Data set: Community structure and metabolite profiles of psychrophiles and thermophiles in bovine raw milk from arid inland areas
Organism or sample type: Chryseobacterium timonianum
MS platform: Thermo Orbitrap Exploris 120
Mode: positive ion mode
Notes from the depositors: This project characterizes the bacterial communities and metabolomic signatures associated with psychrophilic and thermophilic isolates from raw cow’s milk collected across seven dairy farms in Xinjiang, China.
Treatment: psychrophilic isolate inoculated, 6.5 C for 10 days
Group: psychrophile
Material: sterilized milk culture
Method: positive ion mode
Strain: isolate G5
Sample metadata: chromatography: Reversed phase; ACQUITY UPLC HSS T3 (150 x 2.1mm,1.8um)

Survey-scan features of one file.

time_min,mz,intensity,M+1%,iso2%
0.73,312.903,7.5e4,-,-
0.73,482.929,7.3e4,-,-
0.73,216.923,7.1e4,-,-
0.73,489.810,7.0e4,-,-
0.73,916.783,6.8e4,-,-
0.73,492.885,6.6e4,-,-
0.73,872.834,6.6e4,-,-
0.73,592.816,6.4e4,-,-
0.73,196.962,6.3e4,-,-
0.73,193.131,6.0e4,-,-
0.73,244.095,5.8e4,-,-
0.73,825.805,5.8e4,-,-
0.73,310.914,5.7e4,-,-
0.73,618.903,5.7e4,-,-
0.73,786.826,5.4e4,-,-
0.73,686.891,5.3e4,-,-
0.73,893.793,5.3e4,-,-
0.73,420.886,5.1e4,-,-
0.73,696.847,4.9e4,-,-
0.73,714.821,4.6e4,-,-
0.73,355.836,4.6e4,-,-
0.73,240.903,4.5e4,-,-
0.73,251.915,4.5e4,-,-
0.73,343.880,4.4e4,-,-
0.73,615.141,4.3e4,53,-
0.73,625.786,4.1e4,-,-
0.73,314.098,4.0e4,-,-
0.73,374.106,4.0e4,-,-
0.73,782.808,4.0e4,-,-
0.73,525.860,3.9e4,-,-
0.73,549.861,3.9e4,-,-
0.73,796.780,3.8e4,-,-
0.73,940.822,3.8e4,-,-
0.73,556.861,3.8e4,-,-
0.73,854.814,3.6e4,-,-
0.73,375.818,3.5e4,-,-
0.73,661.835,3.5e4,-,-
0.73,446.888,2.1e5,-,-
0.73,378.901,1.6e5,-,-
0.73,514.876,1.3e5,-,-
